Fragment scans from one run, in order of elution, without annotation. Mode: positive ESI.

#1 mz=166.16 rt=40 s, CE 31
#mass  Abund
56.14  7
74.09  36
75.08  100
102.14  5
120.03  3
131.06  7
147.92  7
149.04  78

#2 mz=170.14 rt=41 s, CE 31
#mass  Abund
56.15  6
72.14  20
74.09  35
78.09  100
79.13  4
102.19  3
122.99  3
134.15  5
151.03  8
152.07  77
153.04  6

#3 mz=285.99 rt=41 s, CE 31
#mass  Abund
268.01  100

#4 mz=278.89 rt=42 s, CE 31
#mass  Abund
204.86  4
243.06  12
260.93  100

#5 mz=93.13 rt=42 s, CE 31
#mass  Abund
57.22  8
75.20  100

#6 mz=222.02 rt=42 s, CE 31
#mass  Abund
204.06  100

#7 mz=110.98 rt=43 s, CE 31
#mass  Abund
55.18  37
57.38  18
67.02  40
68.09  39
69.18  100
81.28  16
82.11  42
83.13  98
84.17  10
91.06  4
91.97  5
93.13  86
94.27  18
101.54  34
102.92  16
111.30  14

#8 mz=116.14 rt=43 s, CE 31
#mass  Abund
70.12  100

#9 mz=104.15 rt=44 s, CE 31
#mass  Abund
58.15  14
86.04  100

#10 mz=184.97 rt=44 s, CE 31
#mass  Abund
75.17  4
86.23  13
93.04  100
167.17  4

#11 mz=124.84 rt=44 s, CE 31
#mass  Abund
55.14  6
57.15  10
67.15  6
68.12  17
69.01  14
70.15  3
79.30  8
80.30  5
81.18  50
82.23  39
83.30  11
84.21  22
94.21  10
95.18  15
96.17  63
97.14  89
106.12  70
107.13  100
108.22  30
109.00  12

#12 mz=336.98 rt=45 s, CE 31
#mass  Abund
116.14  100
204.10  4
221.98  29

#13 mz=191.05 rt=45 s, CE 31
#mass  Abund
75.11  7
93.08  100
99.03  11
144.08  3
173.08  46
174.19  4

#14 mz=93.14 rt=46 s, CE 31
#mass  Abund
57.13  7
75.16  100

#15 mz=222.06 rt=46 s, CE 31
#mass  Abund
204.06  100

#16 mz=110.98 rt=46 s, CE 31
#mass  Abund
55.12  12
65.21  3
66.10  4
67.08  25
68.09  28
69.15  86
73.40  4
82.14  20
83.12  100
93.14  95
94.13  10
95.13  8
101.26  51
111.06  37

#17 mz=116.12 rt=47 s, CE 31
#mass  Abund
70.12  100

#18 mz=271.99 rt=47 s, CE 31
#mass  Abund
93.08  6
254.93  100

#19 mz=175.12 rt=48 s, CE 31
#mass  Abund
112.08  100
116.13  3
129.02  76
157.08  26
158.12  4

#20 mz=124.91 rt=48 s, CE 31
#mass  Abund
56.57  4
57.37  7
67.19  4
68.19  15
69.19  23
70.16  5
79.05  13
80.40  7
81.20  35
82.24  15
83.16  20
96.18  38
97.17  91
105.91  6
107.15  100
108.10  9
125.15  13

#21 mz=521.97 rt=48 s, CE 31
#mass  Abund
324.98  70
342.89  6
486.01  25
486.77  100
504.75  12

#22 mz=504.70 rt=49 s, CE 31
#mass  Abund
204.04  9
227.11  9
235.38  18
244.06  5
271.07  4
281.14  26
283.48  3
301.96  9
314.24  4
324.34  12
325.04  100
342.08  4
356.19  6
365.04  6
405.82  36
409.77  4
411.68  9
413.08  8
415.02  5
442.20  3
451.19  7
452.00  12
458.14  5
459.08  5
486.19  28
487.08  50
489.42  7
504.85  11

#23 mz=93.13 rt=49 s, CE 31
#mass  Abund
57.13  7
75.18  100

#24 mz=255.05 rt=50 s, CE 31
#mass  Abund
123.09  100

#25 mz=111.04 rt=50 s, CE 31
#mass  Abund
55.23  7
65.11  3
67.11  18
68.16  25
69.10  73
69.92  6
81.09  6
82.25  14
83.10  93
84.19  6
93.13  100
94.03  11
111.17  20

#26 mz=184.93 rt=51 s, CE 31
#mass  Abund
60.21  9
71.09  6
84.22  12
86.06  100
87.08  5
93.06  27
94.15  24
105.15  4
109.05  9
110.14  54
111.24  5
124.18  6
125.05  25
129.12  10
138.09  9
139.12  27
140.48  5
141.13  8
142.22  12
143.06  4
147.04  3
149.12  9
153.70  16
154.91  4
156.12  19
157.10  22
166.09  42
167.02  83
168.05  20
176.29  4

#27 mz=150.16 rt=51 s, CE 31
#mass  Abund
90.23  7
99.01  5
102.27  8
103.22  14
104.14  22
105.10  4
106.98  9
109.02  14
120.05  4
121.07  16
122.27  5
123.20  24
131.11  46
132.06  100
133.13  45
150.02  57

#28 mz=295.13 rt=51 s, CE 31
#mass  Abund
149.07  4
166.04  100

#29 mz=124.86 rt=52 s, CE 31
#mass  Abund
67.31  7
68.19  13
69.15  15
78.99  13
81.12  23
82.14  14
83.32  11
96.14  24
97.14  44
105.95  23
107.09  100
108.17  15
109.15  7
115.67  4
125.21  7

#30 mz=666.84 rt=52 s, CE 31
#mass  Abund
443.41  54
451.39  9
463.89  27
486.77  100
531.71  8
550.00  60
559.79  36
568.31  13
570.76  8
606.15  41
612.77  18
647.27  19

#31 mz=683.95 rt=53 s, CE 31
#mass  Abund
324.77  46
340.21  5
341.10  4
358.72  3
382.15  3
383.09  8
399.30  8
429.12  40
435.40  3
448.21  5
486.52  100
504.59  8
510.16  3
510.94  10
520.25  5
525.17  5
537.76  4
543.35  6
554.22  6
563.18  4
572.25  6
585.12  5
591.12  7
646.50  5
648.32  38
648.92  43
666.75  51
673.99  5

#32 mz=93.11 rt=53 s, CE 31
#mass  Abund
57.11  7
75.19  100

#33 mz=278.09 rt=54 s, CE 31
#mass  Abund
260.12  100

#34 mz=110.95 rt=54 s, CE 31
#mass  Abund
55.21  6
65.00  12
67.09  18
68.13  20
69.22  44
81.08  4
82.20  13
83.16  56
84.16  7
93.10  100
95.18  6
96.11  3
110.92  9

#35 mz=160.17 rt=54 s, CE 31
#mass  Abund
60.11  71
83.06  7
101.07  100
102.13  3

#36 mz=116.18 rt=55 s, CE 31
#mass  Abund
70.11  100
97.06  5

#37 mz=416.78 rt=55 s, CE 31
#mass  Abund
123.17  46
183.14  15
219.14  15
236.17  15
244.14  38
247.08  13
254.23  33
254.98  29
258.12  12
262.29  17
271.05  46
285.61  11
309.21  20
312.30  10
318.18  22
324.03  100
325.08  57
326.97  17
329.03  80
330.31  10
342.06  34
343.86  12
345.21  14
355.88  20
364.29  31
369.94  11
372.12  13
372.96  12
379.86  26
382.28  18
383.85  10
384.75  22
390.19  17
394.51  47
398.14  88
398.99  85

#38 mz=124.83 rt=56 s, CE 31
#mass  Abund
68.10  14
69.13  11
79.17  7
81.22  19
82.18  9
83.23  4
96.08  9
97.16  36
106.15  15
107.09  100
108.14  7

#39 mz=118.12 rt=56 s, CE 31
#mass  Abund
72.11  100

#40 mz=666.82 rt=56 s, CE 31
#mass  Abund
263.03  10
325.04  47
424.38  31
429.17  69
439.93  12
440.55  21
441.52  73
445.19  7
446.08  20
457.78  38
471.04  86
486.57  12
489.56  15
495.29  47
648.89  100

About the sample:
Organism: Rattus norvegicus
Mass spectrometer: Thermo Q Exactive Orbitrap
Method: positive mode, reversed phase C18-PFP
Material: brain tissue
Sample: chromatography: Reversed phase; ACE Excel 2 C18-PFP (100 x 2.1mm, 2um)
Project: Cocaine administration and withdrawal
